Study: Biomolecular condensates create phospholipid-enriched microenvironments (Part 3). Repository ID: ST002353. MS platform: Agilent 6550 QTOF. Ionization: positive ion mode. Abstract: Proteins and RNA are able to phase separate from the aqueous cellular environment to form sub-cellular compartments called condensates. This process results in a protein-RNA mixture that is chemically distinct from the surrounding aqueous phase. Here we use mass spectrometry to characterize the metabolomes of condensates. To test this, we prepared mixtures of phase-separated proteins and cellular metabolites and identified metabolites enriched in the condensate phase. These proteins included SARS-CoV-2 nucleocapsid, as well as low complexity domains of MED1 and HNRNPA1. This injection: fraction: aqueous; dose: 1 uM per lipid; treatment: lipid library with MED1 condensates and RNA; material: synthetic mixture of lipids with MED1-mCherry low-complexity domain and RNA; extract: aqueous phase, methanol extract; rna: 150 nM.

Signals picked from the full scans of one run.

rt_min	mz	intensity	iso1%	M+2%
10.56	173.092	5.6e4	-	-
10.58	293.167	1.4e6	-	-
10.58	661.083	1.1e5	21	-
10.58	1283.210	5.1e4	-	-
10.60	623.137	8.7e5	23	6
10.60	210.134	2.5e5	-	-
10.60	953.174	2.3e5	35	11
10.61	122.082	8.6e5	5	-
10.61	338.292	6.4e4	-	-
10.61	187.108	5.8e4	-	-
10.65	192.160	1.7e5	-	-
10.66	915.228	3.9e5	34	10
10.68	351.152	8.1e5	16	-
10.68	59.059	1.4e5	-	-
10.71	315.081	5.6e5	11	-
10.74	202.181	6.0e5	13	-
10.86	293.101	2.3e7	20	3
10.86	160.061	3.3e5	-	-
10.86	132.066	1.1e5	-	-
10.86	247.093	6.9e4	-	-
10.96	235.094	3.5e6	8	-
10.96	331.045	2.9e5	-	-
10.96	857.220	5.2e4	-	-
11.09	187.072	1.5e6	8	-
11.13	249.108	1.8e5	12	-
11.13	276.217	1.2e5	-	-
11.16	118.086	2.8e5	6	-
11.18	368.255	7.8e4	-	-
11.26	177.087	1.7e5	-	-
11.32	352.155	5.4e4	-	-
11.54	351.228	2.5e5	-	-
11.77	370.163	4.2e5	16	3
11.77	191.103	1.3e5	8	-
12.04	148.097	7.1e4	-	-
12.05	59.060	3.1e5	-	-
12.05	189.087	1.5e5	9	-
12.07	177.088	1.1e6	6	1
12.07	365.167	2.7e5	16	3
12.07	352.232	5.5e4	-	-
12.18	201.135	2.0e5	9	-
12.20	205.119	8.1e4	-	-
12.37	369.240	1.8e5	-	-
12.40	283.204	5.1e4	-	-
12.58	129.066	6.1e5	6	-
12.75	383.254	1.3e5	-	-
13.13	224.129	2.9e5	-	-
13.29	194.117	6.5e4	-	-
14.00	399.071	1.0e5	20	-
14.10	450.308	5.3e4	-	-
14.12	141.114	4.6e6	7	-
14.12	85.076	8.9e4	-	-
14.14	451.293	3.3e5	24	7
14.14	531.201	2.5e5	18	-
14.14	433.282	2.1e5	-	-
14.14	417.286	1.1e5	25	-
14.14	112.087	6.2e4	-	-
14.15	465.308	1.6e5	29	-
14.17	365.255	5.3e4	21	-
14.19	434.285	5.6e4	21	-
14.68	322.133	1.6e5	-	-
14.81	258.110	1.1e5	-	-
14.85	292.114	1.1e5	-	-
14.96	385.091	6.0e4	-	-
15.16	321.130	1.2e6	-	-
15.82	118.122	7.6e4	-	-
15.94	174.076	7.0e4	-	-
15.96	294.178	1.2e5	-	-
16.00	307.116	1.5e7	13	-
16.00	225.149	3.8e5	-	-
16.00	237.112	1.9e5	-	-
16.11	309.119	3.1e5	-	-
16.11	311.186	2.3e5	21	-
16.11	226.152	5.8e4	-	-
16.58	351.152	7.7e4	-	-
16.63	315.081	3.3e6	10	2
16.72	365.167	1.4e5	17	-
16.73	329.097	5.7e6	-	-
16.78	330.100	6.1e5	19	-
16.85	314.096	9.9e4	-	-
16.93	343.112	5.7e5	15	3
17.03	369.239	3.0e5	21	-
17.05	367.094	6.8e4	-	-
17.41	346.010	1.1e5	15	3
17.48	367.992	5.9e4	15	-
17.97	359.044	1.2e5	13	-
17.99	337.062	2.0e5	-	-
17.99	381.026	6.9e4	-	-
18.07	433.005	5.9e4	12	-
18.11	104.992	6.2e5	3	-
18.14	268.999	5.6e5	-	-
18.14	351.002	1.2e5	11	2
18.16	186.996	5.6e5	5	-
18.29	64.015	1.2e5	-	-
18.54	315.157	1.2e5	-	-
18.72	247.131	1.4e5	15	-
18.77	299.162	9.8e4	-	-
18.77	351.078	8.3e4	-	-
18.90	347.183	2.8e5	-	-
18.95	348.187	5.6e4	-	-
19.05	333.168	2.8e5	-	-
19.10	334.171	5.3e4	-	-
19.35	367.094	7.6e4	-	-
19.56	344.115	9.9e4	19	-
19.63	343.112	6.8e5	-	-
19.84	330.100	7.1e5	-	-
19.86	314.096	1.0e5	-	-
19.93	331.101	1.3e5	10	-
19.96	329.097	6.4e6	-	-
20.16	315.081	3.6e6	10	-
20.24	317.085	7.3e4	-	-
20.97	294.101	2.3e5	-	-
21.07	293.099	2.0e6	-	-
21.43	351.151	2.3e5	-	-
21.78	365.166	5.6e5	16	3
22.92	369.238	1.0e6	21	4
22.94	225.148	4.2e5	-	-
23.05	226.152	6.5e4	-	-
23.18	313.982	8.5e4	-	-
23.20	235.168	1.2e5	-	-
23.23	219.137	6.2e4	-	-
23.35	221.117	3.2e5	16	-
23.37	223.205	1.3e5	18	-
23.37	170.128	9.8e4	-	-
23.37	237.221	9.0e4	-	-
23.37	203.105	8.3e4	-	-
23.53	309.118	2.3e5	-	-
23.65	292.113	9.6e4	-	-
23.66	307.114	1.1e7	-	-
23.71	308.117	1.3e6	-	-
23.73	174.075	5.4e4	-	-
23.76	322.132	1.7e5	-	-
23.81	321.129	1.2e6	-	-
24.05	226.151	6.8e4	-	-
24.06	235.091	1.3e5	-	-
24.16	295.204	5.6e4	-	-
24.61	235.091	1.3e5	-	-
24.62	351.151	6.7e4	21	-
25.22	315.079	8.7e5	12	2
25.52	277.180	3.1e5	-	-
25.53	310.233	5.2e4	-	-
25.55	294.178	1.2e5	-	-
25.55	295.203	7.1e4	-	-
25.55	247.129	5.7e4	16	-
25.57	294.205	3.5e5	-	-
25.57	299.160	6.7e4	20	-
25.82	284.204	5.6e4	-	-
25.91	283.201	3.2e5	-	-
25.95	59.059	1.2e6	-	-
25.95	351.227	6.1e5	21	-
25.96	383.254	6.3e5	22	4
25.96	335.233	4.2e5	21	-
25.96	118.085	1.1e5	8	-
25.98	170.128	1.3e6	9	1
25.98	265.177	2.0e5	16	-
25.98	111.091	6.7e4	7	-
26.00	155.128	5.2e5	-	-
26.00	156.113	7.7e4	-	-
26.00	315.136	7.5e4	19	11
26.00	115.122	6.7e4	-	-
26.00	104.106	6.1e4	-	-
26.01	102.127	1.3e6	7	-
26.01	322.238	2.0e5	21	-
26.01	338.233	1.8e5	22	6
26.01	331.054	1.7e5	12	9
26.01	46.064	1.6e5	-	-
26.01	118.122	7.5e4	-	-
26.01	359.085	5.6e4	14	-
26.03	345.070	3.0e5	12	9
26.03	365.166	2.5e5	16	-
26.03	157.169	2.3e5	11	-
26.03	370.256	2.3e5	27	5
26.03	270.206	1.2e5	18	5
26.06	356.244	8.1e4	-	-
26.10	278.178	1.0e5	-	-
26.11	197.154	8.0e4	-	-
26.11	252.241	6.9e4	-	-
26.11	239.164	6.7e4	17	12
26.11	224.209	6.6e4	-	-
26.11	238.144	6.2e4	-	-
26.13	277.181	5.4e5	-	-
26.13	309.207	2.0e5	-	-
26.13	312.191	1.5e5	-	-
26.13	222.121	1.1e5	-	-
26.13	238.117	6.5e4	-	-
26.13	292.115	5.2e4	-	-
26.14	197.147	7.8e4	-	-
26.18	221.112	7.9e5	16	2
26.18	309.200	2.0e5	-	-
26.18	149.017	8.0e4	9	-
26.20	326.199	2.0e5	-	-
26.20	249.102	8.6e4	-	-
26.20	236.167	7.0e4	-	-
26.20	239.157	6.7e4	-	-
26.21	329.091	1.4e6	12	2
26.21	293.170	1.3e6	19	-
26.21	225.143	1.2e6	14	-
26.21	294.201	5.7e5	-	-
26.21	251.231	3.8e5	18	-
26.21	223.200	3.8e5	18	-
26.21	310.197	2.4e5	-	-
26.21	343.106	1.9e5	-	-
26.21	312.184	1.6e5	15	-
26.21	322.127	1.4e5	21	-
26.21	235.087	1.3e5	-	-
26.21	309.113	1.3e5	11	-
26.21	279.154	7.8e4	-	-
26.21	238.110	7.1e4	-	-
26.21	238.137	6.2e4	-	-
26.21	292.108	5.6e4	-	-
26.26	294.208	5.5e5	-	-
26.26	251.238	3.7e5	-	-
26.26	161.097	2.5e5	-	-
26.26	294.103	1.8e5	-	-
26.26	383.255	1.7e5	23	-
26.26	226.153	1.7e5	-	-
26.26	219.139	1.4e5	18	-
26.26	209.191	1.3e5	18	-
26.26	295.204	1.2e5	-	-
26.26	302.198	1.0e5	19	-
26.26	249.109	8.7e4	-	-
26.26	265.181	5.8e4	-	-
26.28	203.108	2.2e5	-	-
26.28	278.185	1.1e5	-	-
26.28	209.118	9.9e4	-	-
26.28	279.161	7.6e4	-	-
26.28	165.092	5.4e4	-	-
26.31	307.116	6.3e6	-	-
26.31	321.131	1.1e6	13	-
26.31	237.114	4.6e5	-	-
26.31	235.171	4.0e5	17	-
26.31	237.222	2.4e5	-	-
26.31	343.113	1.9e5	13	-
26.31	235.094	1.4e5	-	-
26.31	309.120	1.3e5	-	-
26.31	222.122	1.1e5	-	-
26.31	149.024	8.3e4	-	-
26.31	238.145	6.0e4	-	-
26.34	302.191	1.0e5	20	-
26.34	169.081	7.4e4	-	-
26.34	265.175	5.9e4	-	-
26.36	329.092	1.3e6	-	-
26.36	293.171	1.3e6	-	-
26.36	221.113	8.2e5	-	-
26.36	294.202	5.7e5	-	-
26.36	277.175	5.5e5	-	-
26.36	235.164	4.1e5	17	-
26.36	310.198	2.4e5	-	-
26.36	343.107	1.9e5	14	-
26.36	219.133	1.6e5	-	-
26.36	235.088	1.4e5	-	-
26.36	209.185	1.3e5	18	-
26.36	295.198	1.3e5	-	-
26.36	239.158	6.9e4	-	-
26.36	292.109	6.2e4	-	-
26.36	238.138	6.1e4	-	-
26.36	165.086	5.3e4	-	-
26.38	325.197	9.2e5	23	-
26.38	308.113	7.5e5	-	-
26.38	161.091	2.4e5	13	-
26.38	203.101	2.3e5	-	-
26.38	309.201	2.0e5	-	-
26.38	226.147	1.8e5	-	-
26.38	252.235	7.0e4	-	-
26.38	224.203	6.8e4	-	-
26.43	219.139	1.6e5	-	-
26.43	165.092	5.5e4	-	-
26.44	236.174	7.1e4	-	-
26.44	165.056	5.1e4	-	-
26.46	330.100	1.6e5	19	-
26.48	169.087	7.8e4	-	-
26.49	315.082	3.1e5	-	-
26.49	237.223	2.5e5	17	-
26.49	209.191	1.3e5	-	-
26.49	295.204	1.3e5	-	-
26.49	222.122	1.2e5	-	-
26.49	249.109	9.4e4	-	-
26.49	279.161	7.7e4	20	-
26.49	257.176	6.2e4	21	-
26.53	293.177	1.3e6	-	-
26.53	277.182	5.7e5	19	-
26.53	237.114	4.8e5	-	-
26.53	235.171	4.1e5	-	-
26.53	161.097	2.7e5	12	-
26.53	310.204	2.4e5	-	-
26.53	326.205	2.1e5	-	-
26.53	309.207	2.1e5	-	-
26.53	343.112	1.9e5	14	-
26.53	226.153	1.8e5	-	-
26.53	235.094	1.6e5	10	-
26.53	310.237	1.1e5	-	-
26.53	149.024	8.6e4	-	-
26.53	197.155	8.1e4	-	-
26.53	118.087	6.9e4	-	-
26.53	292.115	6.1e4	-	-
26.53	291.196	5.9e4	-	-
26.56	329.092	1.3e6	12	2
26.56	235.088	1.5e5	11	-
26.56	209.185	1.3e5	-	-
26.56	302.191	1.0e5	-	-
26.56	292.109	5.9e4	-	-
26.56	291.190	5.8e4	-	-
26.57	225.150	1.3e6	-	-
26.57	325.203	9.5e5	-	-
26.57	311.188	9.1e5	19	-
26.57	294.208	5.7e5	-	-
26.57	223.207	3.8e5	18	-
26.57	294.180	2.5e5	-	-
26.57	203.108	2.4e5	14	3
26.57	309.120	1.5e5	-	-
26.57	239.164	7.1e4	-	-
26.57	252.242	7.1e4	-	-
26.57	265.181	6.3e4	-	-
26.57	238.145	6.0e4	-	-
26.57	209.154	5.1e4	-	-
26.59	293.094	1.8e6	-	-
26.59	225.144	1.3e6	14	-
26.59	311.182	9.2e5	20	-
26.59	294.201	5.6e5	-	-
26.59	251.232	3.7e5	-	-
26.59	315.075	3.1e5	-	-
26.59	294.174	2.6e5	-	-
26.59	161.091	2.5e5	-	-
26.59	322.128	1.5e5	20	-
26.59	310.231	1.1e5	-	-
26.59	278.178	1.1e5	-	-
26.59	279.154	7.5e4	20	-
26.59	239.158	7.1e4	17	-
26.59	257.170	5.9e4	-	-
26.62	307.116	7.3e6	11	-
26.62	321.131	1.2e6	14	3
26.62	221.119	8.1e5	-	-
26.62	253.145	7.2e4	-	-
26.64	209.118	1.1e5	15	-
26.66	294.103	2.0e5	21	-
26.66	238.117	7.8e4	-	-
26.66	269.140	5.3e4	-	-
26.76	238.117	7.6e4	-	-
26.77	326.206	2.1e5	16	-
26.77	309.207	2.1e5	-	-
26.77	59.060	1.6e5	-	-
26.77	249.110	8.9e4	-	-
26.77	169.087	7.9e4	-	-
26.77	252.242	6.8e4	-	-
26.79	293.177	1.3e6	-	-
26.79	329.098	1.2e6	-	-
26.79	221.119	8.0e5	15	-
26.79	294.208	5.6e5	-	-
26.79	277.182	5.6e5	-	-
26.79	237.223	2.4e5	-	-
26.79	310.204	2.3e5	-	-
26.79	203.108	2.2e5	-	-
26.79	343.113	1.8e5	14	-
26.79	351.229	7.5e4	26	-
26.79	253.145	7.2e4	18	-
26.79	369.240	6.9e4	-	-
26.79	292.115	6.2e4	-	-
26.79	265.181	6.1e4	-	-
26.79	238.144	5.7e4	-	-
26.79	269.140	5.6e4	17	-
26.79	165.092	5.3e4	-	-
26.82	219.139	1.6e5	18	-
26.82	302.198	1.0e5	-	-
26.82	236.174	7.1e4	-	-
26.82	291.197	6.1e4	-	-
26.89	278.185	1.1e5	-	-
27.04	325.203	9.6e5	-	-
27.04	235.171	4.1e5	-	-
27.04	310.237	1.1e5	-	-
27.04	257.176	6.1e4	-	-
27.04	255.124	5.2e4	-	-
27.04	165.056	5.1e4	-	-
27.05	294.180	2.6e5	-	-
27.05	161.097	2.6e5	-	-
27.05	118.087	6.2e4	-	-
27.12	315.082	3.2e5	-	-
27.14	235.094	1.7e5	10	-
27.14	309.120	1.6e5	-	-
27.14	209.191	1.3e5	-	-
27.15	209.154	5.2e4	-	-
27.19	294.103	2.4e5	18	-
27.19	197.155	8.4e4	-	-
27.19	239.165	7.2e4	19	-
27.19	224.210	6.9e4	-	-
27.24	209.112	1.1e5	14	-
27.24	279.155	7.3e4	18	-
27.25	225.144	1.3e6	14	2
27.25	293.170	1.3e6	20	-
27.25	321.125	1.3e6	-	-
27.25	329.092	1.1e6	12	-
27.25	325.197	9.2e5	-	-
27.25	311.182	9.0e5	20	3
27.25	294.201	5.4e5	-	-
27.25	237.108	4.8e5	-	-
27.25	223.201	3.7e5	18	-
27.25	315.075	3.1e5	-	-
27.25	161.091	2.4e5	13	-
27.25	310.198	2.3e5	-	-
27.25	203.101	2.1e5	-	-
27.25	309.201	2.0e5	-	-
27.25	295.197	1.2e5	-	-
